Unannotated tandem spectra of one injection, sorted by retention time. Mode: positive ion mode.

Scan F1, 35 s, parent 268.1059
MZ 97.9665 INT 44, MZ 136.0618 INT 999, MZ 137.0441 INT 145, MZ 169.0670 INT 55, MZ 173.9982 INT 47, MZ 178.0693 INT 54, MZ 232.0830 INT 41, MZ 244.9872 INT 46, MZ 253.9886 INT 54, MZ 268.1065 INT 327

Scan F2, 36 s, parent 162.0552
MZ 117.9793 INT 86, MZ 118.9247 INT 58, MZ 119.0556 INT 97, MZ 124.0259 INT 69, MZ 133.0451 INT 80, MZ 137.0234 INT 117, MZ 141.9576 INT 50, MZ 144.0444 INT 200, MZ 144.1054 INT 136, MZ 148.0330 INT 55, MZ 162.0581 INT 999

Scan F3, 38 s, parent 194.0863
MZ 84.0821 INT 102, MZ 87.0473 INT 60, MZ 101.0639 INT 68, MZ 104.0526 INT 68, MZ 125.0674 INT 63, MZ 129.1012 INT 65, MZ 146.0630 INT 102, MZ 148.0363 INT 174, MZ 148.0759 INT 999, MZ 153.0038 INT 83, MZ 158.9916 INT 71, MZ 162.0656 INT 74, MZ 163.0585 INT 83, MZ 170.0313 INT 171, MZ 170.9733 INT 65, MZ 175.0513 INT 80, MZ 178.0526 INT 74, MZ 185.0885 INT 108

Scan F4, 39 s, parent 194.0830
MZ 96.0450 INT 104, MZ 131.0695 INT 66, MZ 133.0852 INT 63, MZ 139.9555 INT 75, MZ 146.9976 INT 81, MZ 148.0732 INT 537, MZ 149.0300 INT 113, MZ 152.0571 INT 48, MZ 155.0310 INT 101, MZ 161.0486 INT 63, MZ 172.9747 INT 107, MZ 183.0059 INT 92, MZ 194.0819 INT 999

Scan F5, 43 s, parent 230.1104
MZ 113.0717 INT 57, MZ 114.0656 INT 87, MZ 115.0340 INT 55, MZ 129.0560 INT 57, MZ 132.0086 INT 61, MZ 144.0560 INT 49, MZ 152.0819 INT 51, MZ 155.0071 INT 57, MZ 176.0889 INT 57, MZ 178.0979 INT 57, MZ 182.0925 INT 87, MZ 184.1093 INT 68, MZ 187.1257 INT 49, MZ 192.9306 INT 47, MZ 200.1008 INT 51, MZ 212.1028 INT 79, MZ 228.0789 INT 97, MZ 230.1141 INT 999

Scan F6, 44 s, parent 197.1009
MZ 81.0342 INT 65, MZ 83.0503 INT 350, MZ 90.0566 INT 70, MZ 95.8653 INT 54, MZ 96.0457 INT 999, MZ 97.8541 INT 54, MZ 101.0616 INT 420, MZ 102.0664 INT 61, MZ 110.0075 INT 51, MZ 161.0877 INT 56, MZ 167.9960 INT 51, MZ 173.0898 INT 98, MZ 178.0498 INT 44, MZ 197.1012 INT 474

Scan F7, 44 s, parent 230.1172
MZ 90.0572 INT 649, MZ 100.0769 INT 466, MZ 106.0668 INT 466, MZ 114.0545 INT 533, MZ 114.0709 INT 732, MZ 132.0141 INT 416, MZ 132.1017 INT 449, MZ 144.0745 INT 749, MZ 155.0424 INT 500, MZ 159.9681 INT 500, MZ 160.0749 INT 433, MZ 170.0615 INT 449, MZ 173.0628 INT 449, MZ 182.0145 INT 616, MZ 185.1010 INT 550, MZ 211.0640 INT 732, MZ 211.1111 INT 999, MZ 228.1248 INT 449

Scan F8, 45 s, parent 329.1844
MZ 157.1378 INT 100, MZ 168.0518 INT 94, MZ 171.0757 INT 84, MZ 174.0562 INT 80, MZ 182.0873 INT 124, MZ 182.1209 INT 117, MZ 193.0952 INT 87, MZ 194.0491 INT 100, MZ 200.1039 INT 999, MZ 211.1369 INT 84, MZ 246.0802 INT 110, MZ 249.1460 INT 100, MZ 295.1288 INT 100, MZ 307.9728 INT 117, MZ 309.1277 INT 80, MZ 311.1657 INT 97, MZ 327.1487 INT 107, MZ 329.1847 INT 94

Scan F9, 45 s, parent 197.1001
MZ 81.0353 INT 69, MZ 83.0504 INT 198, MZ 95.0571 INT 69, MZ 96.0432 INT 999, MZ 100.0772 INT 79, MZ 101.0592 INT 645, MZ 103.0767 INT 79, MZ 124.0811 INT 85, MZ 133.0753 INT 140, MZ 133.1026 INT 63, MZ 133.9514 INT 61, MZ 147.0292 INT 108, MZ 178.0492 INT 172, MZ 179.0802 INT 66, MZ 183.0517 INT 85, MZ 184.0507 INT 82, MZ 195.0352 INT 63, MZ 197.0999 INT 542

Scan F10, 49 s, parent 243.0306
MZ 96.0482 INT 117, MZ 99.0977 INT 120, MZ 162.0563 INT 999, MZ 172.0026 INT 113, MZ 173.0083 INT 127, MZ 185.0482 INT 141, MZ 199.0337 INT 148, MZ 201.9818 INT 151, MZ 208.0446 INT 566, MZ 209.0524 INT 127, MZ 212.0695 INT 137, MZ 212.1030 INT 124, MZ 217.0522 INT 130, MZ 218.0170 INT 113, MZ 219.1132 INT 161, MZ 230.0432 INT 323, MZ 236.0246 INT 144, MZ 238.0007 INT 161

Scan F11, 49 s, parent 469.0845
MZ 162.0552 INT 108, MZ 246.0378 INT 999, MZ 247.0403 INT 154

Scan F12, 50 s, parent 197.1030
MZ 83.0159 INT 82, MZ 96.0445 INT 999, MZ 97.0485 INT 111, MZ 101.0317 INT 42, MZ 101.0591 INT 486, MZ 110.9787 INT 40, MZ 122.0626 INT 54, MZ 197.0990 INT 669

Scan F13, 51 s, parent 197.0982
MZ 83.0502 INT 149, MZ 96.0441 INT 999, MZ 97.0496 INT 64, MZ 101.0605 INT 313, MZ 174.9698 INT 46, MZ 197.0992 INT 670

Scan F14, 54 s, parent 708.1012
MZ 144.9990 INT 116, MZ 201.9906 INT 135, MZ 219.9959 INT 142, MZ 224.0479 INT 213, MZ 238.0024 INT 239, MZ 246.0412 INT 116, MZ 264.0039 INT 135, MZ 383.0189 INT 116, MZ 384.0334 INT 106, MZ 395.1074 INT 106, MZ 398.1390 INT 139, MZ 401.0325 INT 168, MZ 425.0240 INT 122, MZ 484.1207 INT 110, MZ 485.0510 INT 999, MZ 486.0560 INT 370, MZ 596.0153 INT 132, MZ 668.9667 INT 106

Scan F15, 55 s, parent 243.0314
MZ 81.0360 INT 77, MZ 162.0545 INT 348, MZ 167.1090 INT 79, MZ 172.0076 INT 77, MZ 181.0968 INT 79, MZ 194.0459 INT 79, MZ 199.0391 INT 442, MZ 200.0350 INT 91, MZ 201.9831 INT 103, MZ 208.0449 INT 999, MZ 209.0270 INT 79, MZ 217.0679 INT 106, MZ 219.9847 INT 74, MZ 221.0356 INT 195, MZ 230.0382 INT 418, MZ 233.0610 INT 74, MZ 241.1071 INT 84, MZ 243.0279 INT 230

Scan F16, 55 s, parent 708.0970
MZ 178.0494 INT 117, MZ 205.0851 INT 101, MZ 219.9932 INT 132, MZ 224.1049 INT 114, MZ 238.0097 INT 194, MZ 261.0508 INT 123, MZ 280.0103 INT 224, MZ 283.8448 INT 101, MZ 340.0349 INT 123, MZ 383.0151 INT 403, MZ 401.0262 INT 406, MZ 425.0338 INT 230, MZ 442.4865 INT 105, MZ 443.0301 INT 317, MZ 485.0500 INT 999, MZ 486.0520 INT 314, MZ 520.0129 INT 101, MZ 677.2924 INT 101

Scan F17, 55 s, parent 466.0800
MZ 162.0554 INT 210, MZ 190.0245 INT 49, MZ 199.0376 INT 104, MZ 206.0482 INT 75, MZ 208.0401 INT 98, MZ 224.0541 INT 80, MZ 230.0416 INT 109, MZ 243.0273 INT 222, MZ 246.0379 INT 999, MZ 247.0416 INT 52, MZ 280.0211 INT 81, MZ 368.8075 INT 54, MZ 380.8849 INT 40, MZ 443.0345 INT 59

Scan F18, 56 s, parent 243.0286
MZ 112.0765 INT 87, MZ 134.0623 INT 92, MZ 152.0748 INT 94, MZ 162.0550 INT 677, MZ 163.0591 INT 291, MZ 172.0126 INT 136, MZ 185.0377 INT 92, MZ 199.0412 INT 593, MZ 199.2002 INT 97, MZ 200.9541 INT 87, MZ 207.9954 INT 110, MZ 208.0446 INT 999, MZ 219.9892 INT 94, MZ 220.9804 INT 92, MZ 221.0306 INT 433, MZ 226.0408 INT 155, MZ 226.0760 INT 92, MZ 230.0392 INT 126

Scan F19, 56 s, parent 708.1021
MZ 219.9926 INT 131, MZ 237.9984 INT 198, MZ 256.0197 INT 158, MZ 280.0106 INT 164, MZ 365.0034 INT 205, MZ 383.0183 INT 758, MZ 384.0230 INT 275, MZ 401.0327 INT 181, MZ 402.0396 INT 161, MZ 425.0283 INT 315, MZ 443.0333 INT 131, MZ 485.0493 INT 999, MZ 485.5522 INT 124, MZ 486.0504 INT 191, MZ 487.0630 INT 158, MZ 519.6925 INT 137, MZ 705.9858 INT 168, MZ 708.0969 INT 124

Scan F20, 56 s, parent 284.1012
MZ 111.0401 INT 102, MZ 116.0510 INT 93, MZ 128.0380 INT 82, MZ 133.0840 INT 79, MZ 135.0347 INT 147, MZ 140.0778 INT 76, MZ 142.0891 INT 85, MZ 144.1009 INT 71, MZ 149.0738 INT 119, MZ 152.0558 INT 999, MZ 153.0524 INT 156, MZ 182.0782 INT 110, MZ 193.1326 INT 85, MZ 201.1838 INT 76, MZ 214.1939 INT 82, MZ 224.0993 INT 133, MZ 248.0906 INT 85, MZ 266.1032 INT 65

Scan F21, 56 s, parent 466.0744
MZ 162.0562 INT 160, MZ 206.0437 INT 69, MZ 224.0545 INT 107, MZ 230.0422 INT 64, MZ 243.0295 INT 81, MZ 246.0383 INT 999

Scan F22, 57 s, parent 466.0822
MZ 137.0830 INT 45, MZ 162.0553 INT 403, MZ 206.0442 INT 66, MZ 221.0354 INT 71, MZ 222.0322 INT 49, MZ 224.0554 INT 56, MZ 235.9621 INT 50, MZ 243.0282 INT 191, MZ 246.0073 INT 59, MZ 246.0373 INT 999, MZ 247.0403 INT 82, MZ 306.0579 INT 42, MZ 356.0563 INT 42, MZ 425.0376 INT 59

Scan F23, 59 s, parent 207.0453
MZ 97.0630 INT 72, MZ 111.0446 INT 116, MZ 116.0527 INT 70, MZ 117.0490 INT 52, MZ 119.0485 INT 61, MZ 123.0133 INT 70, MZ 134.0534 INT 48, MZ 146.0585 INT 44, MZ 147.1054 INT 48, MZ 152.1097 INT 89, MZ 162.0560 INT 999, MZ 163.0550 INT 63, MZ 164.0731 INT 44, MZ 168.0753 INT 46, MZ 188.0861 INT 44, MZ 189.0617 INT 41, MZ 191.1198 INT 65

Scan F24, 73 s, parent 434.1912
MZ 124.1112 INT 88, MZ 146.0238 INT 108, MZ 159.0618 INT 82, MZ 169.1004 INT 187, MZ 201.0692 INT 167, MZ 214.0989 INT 108, MZ 214.9607 INT 95, MZ 221.0936 INT 115, MZ 249.1815 INT 118, MZ 252.0816 INT 98, MZ 252.1457 INT 82, MZ 254.9529 INT 111, MZ 260.1444 INT 82, MZ 298.1052 INT 111, MZ 324.9319 INT 92, MZ 374.1838 INT 98, MZ 392.1820 INT 88, MZ 434.1906 INT 999

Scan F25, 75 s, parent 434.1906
MZ 168.0734 INT 83, MZ 169.0978 INT 166, MZ 201.0744 INT 191, MZ 210.1566 INT 80, MZ 216.0884 INT 83, MZ 242.0328 INT 89, MZ 253.0437 INT 83, MZ 267.1895 INT 99, MZ 271.1522 INT 73, MZ 286.0126 INT 73, MZ 293.9316 INT 80, MZ 303.0943 INT 89, MZ 351.0190 INT 89, MZ 353.0917 INT 77, MZ 368.2320 INT 86, MZ 392.1737 INT 166, MZ 416.1940 INT 89, MZ 434.1913 INT 999

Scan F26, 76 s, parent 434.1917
MZ 153.1403 INT 115, MZ 156.1461 INT 95, MZ 169.0921 INT 88, MZ 183.1138 INT 71, MZ 201.9877 INT 64, MZ 216.0869 INT 71, MZ 271.8405 INT 76, MZ 274.1679 INT 88, MZ 304.1086 INT 78, MZ 331.0468 INT 78, MZ 356.9446 INT 88, MZ 371.1651 INT 66, MZ 373.0988 INT 78, MZ 376.3002 INT 69, MZ 412.8163 INT 76, MZ 413.4275 INT 100, MZ 414.2254 INT 66, MZ 434.1873 INT 999

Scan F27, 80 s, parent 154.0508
MZ 108.0437 INT 80, MZ 113.0381 INT 55, MZ 126.0543 INT 57, MZ 136.0699 INT 65, MZ 137.0734 INT 47, MZ 149.0297 INT 77, MZ 154.0497 INT 999

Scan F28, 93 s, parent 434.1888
MZ 127.0862 INT 32, MZ 135.1173 INT 28, MZ 154.0673 INT 28, MZ 169.0986 INT 38, MZ 201.0693 INT 106, MZ 218.0987 INT 36, MZ 227.1185 INT 38, MZ 230.0413 INT 196, MZ 235.0554 INT 45, MZ 240.1793 INT 28, MZ 267.1752 INT 53, MZ 305.1148 INT 38, MZ 319.1730 INT 44, MZ 323.1463 INT 29, MZ 351.0353 INT 29, MZ 392.1836 INT 64, MZ 394.1526 INT 29, MZ 434.1906 INT 999

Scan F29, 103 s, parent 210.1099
MZ 97.9915 INT 338, MZ 110.0587 INT 999, MZ 136.0778 INT 352, MZ 147.0485 INT 338, MZ 148.0759 INT 310, MZ 149.0610 INT 380, MZ 150.0756 INT 464, MZ 152.0830 INT 267, MZ 159.0366 INT 267, MZ 179.0428 INT 352, MZ 179.0911 INT 310, MZ 191.1205 INT 675, MZ 193.0829 INT 267, MZ 198.0159 INT 352

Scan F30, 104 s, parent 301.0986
MZ 97.0325 INT 69, MZ 127.0346 INT 62, MZ 133.0861 INT 64, MZ 154.0837 INT 74, MZ 173.0421 INT 116, MZ 191.0891 INT 136, MZ 193.0288 INT 84, MZ 200.0573 INT 104, MZ 224.1306 INT 91, MZ 228.1059 INT 67, MZ 251.0169 INT 69, MZ 271.1663 INT 74, MZ 272.9959 INT 76, MZ 276.0903 INT 121, MZ 284.1141 INT 79, MZ 285.1338 INT 69, MZ 299.1332 INT 131, MZ 301.0983 INT 999

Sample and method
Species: Homo sapiens
Mass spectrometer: maXis impact HD
Run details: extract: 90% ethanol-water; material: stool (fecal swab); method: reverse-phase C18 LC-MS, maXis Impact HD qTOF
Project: American Gut Phase 1 - Metabolomics
Keywords: human, stool, fecal, metabolome
